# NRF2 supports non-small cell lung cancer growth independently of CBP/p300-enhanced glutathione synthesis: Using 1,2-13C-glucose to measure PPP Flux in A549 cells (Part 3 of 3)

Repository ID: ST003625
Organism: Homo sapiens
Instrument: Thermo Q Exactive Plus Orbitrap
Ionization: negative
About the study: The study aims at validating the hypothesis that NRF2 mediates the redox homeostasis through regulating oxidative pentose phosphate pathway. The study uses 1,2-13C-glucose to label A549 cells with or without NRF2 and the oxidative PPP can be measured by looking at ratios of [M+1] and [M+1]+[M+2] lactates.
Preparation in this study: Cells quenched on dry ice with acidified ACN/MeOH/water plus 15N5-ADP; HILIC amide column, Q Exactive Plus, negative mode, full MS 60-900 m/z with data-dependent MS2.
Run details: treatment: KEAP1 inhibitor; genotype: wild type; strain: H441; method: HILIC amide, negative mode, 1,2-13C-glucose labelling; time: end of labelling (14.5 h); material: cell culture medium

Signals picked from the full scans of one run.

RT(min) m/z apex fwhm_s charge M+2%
4.36 464.016 1.4e5 4 - -
4.36 255.196 1.1e5 4 - -
4.37 115.039 6.7e5 142 - -
4.37 254.961 3.1e5 3 - -
4.37 157.122 2.9e5 41 - -
4.37 135.019 1.4e5 3 - -
4.37 96.008 1.2e5 2 - -
4.37 169.876 2.7e5 3 - -
4.37 141.071 1.0e6 3 - -
4.37 157.970 2.6e5 1 - -
4.37 171.957 1.6e5 2 - -
4.38 141.011 7.6e5 1 - -
4.38 207.045 1.5e5 6 - -
4.38 119.946 1.2e5 8 - -
4.38 137.034 1.1e5 7 - -
4.38 121.943 7.3e4 1 - -
4.38 167.877 3.5e5 25 - -
4.38 125.899 2.8e5 1 - -
4.38 101.979 2.2e5 1 - -
4.38 320.047 1.1e5 2 - -
4.38 273.870 9.6e4 2 - -
4.38 193.921 7.8e4 2 - -
4.39 410.049 1.7e5 2 - -
4.39 421.074 1.6e5 2 - -
4.39 350.028 1.1e5 1 - -
4.39 364.070 4.1e5 2 2 -
4.39 96.975 4.0e5 7 - -
4.39 117.018 3.1e5 9 - -
4.39 163.518 1.5e5 2 - -
4.39 381.881 1.1e5 20 - -
4.39 147.962 8.2e4 4 - -
4.39 126.055 8.0e4 3 - -
4.40 212.979 1.0e6 63 - -
4.40 424.081 1.9e5 5 2 -
4.40 284.056 1.7e5 9 - -
4.40 249.102 1.3e5 2 - -
4.40 184.009 8.7e4 24 - -
4.40 143.020 4.9e5 4 - -
4.40 410.083 4.4e5 10 2 -
4.40 68.013 1.2e5 6 - -
4.40 98.971 8.3e4 6 - -
4.40 157.993 8.0e4 4 - -
4.40 62.243 7.6e4 47 - -
4.41 142.517 7.9e5 1 - -
4.41 343.059 3.0e5 7 - -
4.41 125.899 2.2e5 1 - -
4.41 101.059 9.9e4 6 - -
4.41 169.992 8.9e4 26 - -
4.41 145.086 8.5e4 2 - -
4.41 370.730 1.6e5 2 - -
4.41 158.992 9.0e4 7 - -
4.41 223.038 8.4e4 2 - -
4.42 205.012 5.8e5 4 - -
4.42 169.876 3.0e5 4 - -
4.42 216.003 1.3e5 2 - -
4.42 165.514 1.2e5 6 - -
4.42 88.039 8.6e4 9 - -
4.42 173.045 7.3e4 2 - -
4.42 153.007 2.7e5 4 2 -
4.42 175.001 8.0e5 5 2 -
4.42 125.899 2.4e5 3 - -
4.42 372.061 1.6e5 3 - -
4.43 206.500 2.1e5 6 - -
4.43 141.070 2.0e5 6 - -
4.43 202.025 1.1e5 5 - -
4.43 328.070 8.9e4 5 - -
4.43 285.040 9.8e5 5 1 -
4.43 241.050 6.0e5 4 - -
4.43 363.554 2.6e5 10 2 -
4.43 197.060 1.8e5 5 - -
4.43 343.561 1.6e5 2 - -
4.43 184.052 1.3e5 2 - -
4.43 238.870 1.2e5 16 - -
4.43 121.023 1.1e5 6 - -
4.43 116.969 9.3e4 4 - -
4.43 239.871 7.8e4 3 - -
4.44 351.012 1.0e6 5 1 -
4.44 248.962 1.5e5 27 - -
4.44 156.981 1.2e5 5 - -
4.44 311.295 9.0e4 18 - -
4.44 82.258 8.9e4 5 - -
4.44 356.049 4.7e5 23 - -
4.44 371.392 3.3e5 3 - -
4.44 411.086 8.9e4 6 - -
4.44 146.962 8.7e4 3 - -
4.44 155.107 7.7e4 17 - -
4.45 165.013 4.9e5 5 - -
4.45 88.987 3.7e5 20 - -
4.45 343.046 1.7e5 7 - -
4.45 212.995 1.6e5 2 - -
4.45 378.720 1.5e5 9 - -
4.45 237.871 1.2e5 5 - -
4.45 278.042 9.6e4 2 - -
4.45 218.998 9.2e4 8 - -
4.45 123.901 7.4e5 29 - -
4.45 331.036 7.3e5 5 1 -
4.45 141.021 2.2e5 2 - -
4.45 248.986 2.0e5 48 - -
4.45 162.892 9.5e4 7 - -
4.45 242.054 8.2e4 5 - -
4.46 240.870 1.5e5 5 - -
4.46 88.003 7.4e4 6 - -
4.46 371.727 1.9e5 1 - -
4.46 248.984 1.5e5 28 - -
4.46 205.514 1.3e5 6 - -
4.46 142.071 8.5e4 3 - -
4.46 155.070 7.9e4 8 - -
4.46 72.992 2.0e5 58 - -
4.46 356.059 1.1e5 3 - -
4.46 154.994 1.0e5 2 - -
4.46 137.985 8.8e4 7 - -
4.46 240.042 8.5e4 4 - -
4.46 102.018 8.3e4 2 - -
4.46 217.106 8.2e4 10 - -
4.47 365.565 7.3e5 7 2 -
4.47 371.058 4.7e5 12 - -
4.47 125.899 2.4e5 4 - -
4.47 342.567 1.9e5 7 2 -
4.47 248.960 1.8e5 58 - -
4.47 143.020 1.7e5 3 - -
4.47 122.032 7.8e4 18 - -
4.47 234.872 1.4e5 7 - -
4.47 120.063 9.0e4 4 - -
4.48 419.089 2.3e5 16 1 -
4.48 386.544 1.1e5 9 - -
4.48 155.063 8.3e4 6 - -
4.48 243.040 1.2e5 4 - -
4.49 731.134 8.3e4 2 - -
4.49 172.008 7.7e4 2 - -
4.50 375.553 8.7e5 6 2 -
4.50 132.922 5.7e5 43 - -
4.50 169.876 2.8e5 2 - -
4.50 137.026 1.2e5 6 - -
4.50 237.030 9.3e4 7 - -
4.50 116.971 8.7e4 5 - -
4.50 219.007 1.9e5 9 - -
4.50 158.988 8.5e4 8 - -
4.50 401.077 7.6e4 2 - -
4.50 125.899 2.8e5 2 - -
4.50 99.924 1.9e5 7 - -
4.50 376.741 1.6e5 4 - -
4.50 169.873 9.1e4 26 - -
4.50 255.196 8.9e4 9 - -
4.51 355.557 2.2e5 9 - -
4.51 103.002 1.7e5 36 - -
4.51 126.904 1.2e5 14 - -
4.51 370.060 1.0e5 2 - -
4.51 417.072 4.6e5 18 - -
4.51 169.876 2.6e5 2 - -
4.51 730.131 1.5e5 8 - -
4.51 165.021 8.5e4 12 - -
4.51 363.068 8.1e4 2 - -
4.51 163.942 7.8e4 7 - -
4.51 116.924 7.3e4 3 - -
4.52 141.022 1.8e5 8 - -
4.52 248.846 1.2e5 7 - -
4.52 116.886 1.2e5 6 - -
4.52 131.070 1.0e5 30 - -
4.52 154.938 8.6e4 12 - -
4.52 129.055 4.2e5 53 - -
4.52 116.933 4.0e5 16 - -
4.52 362.398 2.5e5 10 - -
4.52 573.105 2.0e5 3 - -
4.53 242.705 3.7e5 5 - -
4.53 565.113 1.0e5 6 - -
4.53 116.923 1.0e5 8 - -
4.53 180.005 1.7e5 4 - -
4.53 361.020 1.5e5 4 - -
4.53 116.968 1.2e5 7 - -
4.53 145.086 7.7e4 4 - -
4.54 128.034 1.1e5 21 - -
4.54 130.991 2.0e5 11 - -
4.54 105.018 7.7e4 10 - -
4.54 122.023 7.3e4 2 - -
4.54 125.899 2.8e5 3 - -
4.54 369.726 1.2e5 2 - -
4.55 381.734 2.2e5 2 - -
4.55 174.933 1.2e5 21 - -
4.55 159.029 8.0e4 8 - -
4.55 143.020 1.6e5 3 - -
4.55 573.606 9.8e4 5 - -
4.56 364.046 4.1e5 9 2 -
4.56 544.102 9.9e4 8 - -
4.56 565.613 8.1e4 4 - -
4.56 584.095 7.8e4 5 - -
4.56 378.318 7.5e4 4 - -
4.56 94.979 1.1e6 25 - -
4.56 125.042 7.6e5 26 - -
4.56 310.036 2.9e5 19 1 -
4.56 166.022 2.2e5 79 - -
4.56 383.881 1.2e5 19 - -
4.57 169.876 2.6e5 4 - -
4.57 416.413 1.6e5 5 - -
4.57 372.067 1.2e5 3 - -
4.57 203.022 1.4e5 16 - -
4.57 382.068 1.3e5 6 - -
4.57 276.941 1.1e5 15 - -
4.57 246.936 8.1e4 12 - -
4.57 158.988 7.4e4 10 - -
4.58 376.406 2.2e5 6 - -
4.58 611.125 1.0e5 3 2 -
4.58 297.280 9.5e4 20 - -
4.58 234.958 9.2e4 4 - -
4.58 131.034 8.8e4 4 - -
4.58 378.386 2.1e5 1 - -
4.58 407.416 1.5e5 1 3 -
4.58 141.010 1.4e5 3 - -
4.58 504.759 8.4e4 10 - -
4.58 141.070 1.2e5 5 - -
4.58 298.060 9.7e4 13 - -
4.58 372.569 7.9e4 4 - -
4.58 190.883 7.3e4 4 - -
4.58 225.186 7.3e4 13 - -
4.59 78.958 5.0e5 50 - -
4.59 143.020 1.1e5 2 - -
4.59 557.091 9.9e4 9 - -
4.59 137.026 8.0e4 4 - -
4.59 363.067 8.5e4 5 - -
4.60 407.081 2.6e5 3 - -
4.60 281.248 9.1e4 4 - -
4.60 265.043 8.5e4 9 - -
4.60 217.106 8.4e4 13 - -
4.60 242.361 8.4e4 5 - -
4.60 125.899 2.4e5 6 - -
4.60 249.101 1.2e5 5 - -
4.60 116.968 1.2e5 5 - -
4.60 267.030 7.5e4 14 - -
4.61 155.063 9.2e4 5 - -
4.61 95.980 1.0e5 7 - -
4.62 113.023 8.6e4 29 - -
4.62 356.550 2.1e5 3 2 -
4.62 387.036 1.1e5 4 - -
4.62 295.018 1.5e5 8 - -
4.62 199.043 1.1e5 5 - -
4.63 94.979 1.1e6 4 - -
4.63 250.361 9.4e5 8 - -
4.63 237.364 3.1e5 5 - -
4.63 368.560 8.7e4 1 - -
4.63 243.702 5.0e5 6 3 -
4.63 269.026 1.5e5 5 3 -
4.63 362.071 1.0e5 4 - -
4.63 140.962 9.9e4 4 - -
4.64 184.714 1.1e5 8 - -
4.64 133.922 9.3e4 24 - -
4.64 378.564 7.3e4 3 - -
4.64 244.357 2.4e5 8 3 -
4.64 178.972 2.3e5 28 - -
4.64 321.064 2.0e5 9 - -
4.64 368.058 1.3e5 6 - -
4.64 731.115 1.1e5 9 - -
4.64 414.409 7.9e4 8 - -
4.65 250.695 4.7e5 4 - -
4.65 245.036 1.1e5 6 - -
4.65 376.547 5.6e5 6 - -
4.65 311.020 4.0e5 28 - -
4.65 184.380 2.4e5 5 - -
4.65 189.040 1.3e5 19 - -
4.65 237.699 1.2e5 3 - -
4.65 194.914 7.7e4 11 - -
4.65 255.685 7.7e4 5 - -
4.65 384.032 7.5e4 11 - -
4.66 228.704 2.8e5 7 - -
4.66 209.040 1.5e5 4 - -
4.66 129.018 1.3e5 47 - -
4.66 321.566 1.1e5 5 - -
4.66 505.422 8.1e4 3 - -
4.66 238.950 7.7e4 10 - -
4.66 377.069 7.1e5 6 - -
4.66 237.030 6.6e5 7 - -
4.66 125.899 2.3e5 2 - -
4.66 566.608 1.3e5 4 - -
4.66 171.873 1.3e5 4 - -
4.66 384.730 1.2e5 4 - -
4.67 277.074 2.3e5 8 2 -
4.67 372.559 2.2e5 5 - -
4.67 213.706 2.1e5 2 - -
4.67 251.029 1.0e5 12 - -
4.67 198.983 9.9e4 16 - -
4.67 141.070 9.7e4 9 - -
4.67 377.737 9.5e4 4 - -
4.67 254.959 2.1e5 55 - -
4.67 116.923 1.2e5 8 - -
4.67 576.595 1.0e5 7 - -
4.67 228.370 5.6e5 7 - -
4.67 255.079 1.2e5 6 - -
4.67 347.043 1.0e5 5 - -
4.67 124.040 7.8e4 3 - -
4.68 384.061 3.1e5 11 - -
4.68 373.061 1.1e5 7 - -
4.68 222.366 8.6e4 4 - -
4.68 376.734 1.1e6 8 - -
4.68 116.933 3.8e5 3 - -
4.68 214.041 9.6e4 4 - -
4.68 364.070 9.0e4 3 - -
4.69 565.605 5.0e5 7 2 -
4.69 314.930 3.9e5 75 - -
4.69 377.403 3.2e5 6 - -
4.69 217.011 1.7e5 7 - -
4.69 312.023 9.5e4 30 - -
4.69 577.097 9.0e4 2 - -
4.69 378.564 8.9e4 3 - -
4.69 94.979 1.2e6 3 - -
4.69 121.040 1.1e5 9 - -
4.69 169.122 8.4e4 24 - -
4.70 169.876 2.7e5 3 - -
4.70 384.396 2.0e5 7 - -
4.70 194.896 7.5e4 3 - -
4.70 351.860 1.1e5 27 - -
4.70 416.748 1.1e5 7 - -
4.71 114.933 9.4e5 83 - -
4.72 116.968 1.3e5 9 - -
4.72 505.088 9.5e4 7 3 -
4.72 210.900 1.8e5 27 - -
4.72 384.310 8.6e4 3 - -
4.72 99.019 7.8e4 46 - -
4.73 94.979 1.2e6 2 - -
4.73 116.923 1.4e5 4 - -
4.73 347.043 8.2e4 4 - -
4.74 116.933 4.3e5 2 - -
4.74 169.876 2.2e5 1 - -
4.74 61.972 1.8e5 2 - -
4.74 116.888 9.9e4 2 - -
4.74 302.966 8.1e4 4 - -
4.74 248.849 7.8e4 2 - -
4.74 125.899 2.5e5 4 - -
4.75 174.946 4.8e5 68 - -
4.75 62.003 2.4e5 9 - -
4.75 284.919 1.1e5 17 - -
4.75 61.989 1.0e5 4 - -
4.75 155.063 8.8e4 10 - -
4.76 376.390 1.4e5 6 - -
4.76 116.923 1.3e5 9 - -
4.76 143.020 1.3e5 9 - -
4.76 120.020 1.0e6 2 - -
4.76 210.931 5.7e5 69 - -
4.76 115.919 2.2e5 44 - -
4.76 136.891 1.1e5 30 - -
4.76 239.201 7.7e4 26 - -
4.77 135.944 8.2e5 25 - -
4.77 192.911 5.8e5 66 - -
4.77 362.733 2.0e5 4 - -
4.77 283.788 1.1e5 4 - -
4.77 183.138 1.0e5 13 - -
4.77 281.248 9.3e4 35 - -
4.77 282.298 8.6e4 2 - -
4.77 365.063 2.6e5 6 - -
4.77 125.899 2.4e5 2 - -
4.77 169.876 2.4e5 2 - -
4.77 244.036 1.1e5 3 - -
4.77 325.311 7.5e4 12 - -
4.78 116.886 1.3e5 4 - -
4.78 378.814 1.2e5 6 - -
4.78 252.924 7.5e4 20 - -
4.78 115.075 1.7e5 86 - -
4.78 118.932 1.6e5 72 - -
4.78 363.067 7.5e4 3 - -
4.79 125.899 2.7e5 2 - -
4.79 196.902 4.1e5 62 - -
4.79 391.716 1.8e5 6 3 -
4.79 378.564 1.4e5 2 - -
4.79 283.297 1.0e5 3 - -
4.79 169.876 2.1e5 1 - -
4.79 505.423 8.7e4 3 - -
4.79 130.086 8.6e4 7 - -
4.79 242.705 7.6e4 3 - -
4.80 121.040 8.1e4 8 - -
4.81 283.046 2.4e5 2 - -
4.81 99.924 2.2e5 22 - -
4.81 283.537 1.6e5 3 - -
4.81 382.400 1.7e5 5 - -
4.81 347.735 1.0e5 6 - -
4.81 573.603 7.7e4 4 - -
4.82 62.003 2.3e5 3 - -
4.82 169.876 2.2e5 2 - -
4.82 511.097 1.3e5 6 - -
4.82 234.921 1.3e5 16 - -
4.82 249.101 9.6e4 8 - -
4.82 155.063 9.0e4 5 - -
4.83 293.536 1.1e5 5 - -
4.83 288.040 5.0e5 9 2 -
4.84 61.971 2.4e5 3 - -
4.84 60.001 1.6e5 4 - -
4.84 389.713 1.4e5 8 3 -
4.84 248.846 1.0e5 8 - -
4.84 348.070 8.0e4 3 - -
4.84 384.389 8.3e5 12 - -
4.84 282.544 6.4e5 9 - -
4.84 566.096 4.7e5 14 1 -
4.84 134.893 3.1e5 67 - -
4.84 133.013 3.0e5 56 - -
4.84 125.899 2.6e5 3 - -
4.84 382.066 1.5e5 6 - -
4.84 271.798 1.2e5 5 - -
4.84 334.938 9.7e4 39 - -
4.84 143.914 1.4e5 29 - -
4.84 290.894 1.3e5 19 - -
4.84 577.088 1.0e5 9 - -
4.85 273.883 4.6e5 50 - -
4.85 382.820 1.5e5 4 - -
4.85 270.889 1.3e5 31 - -
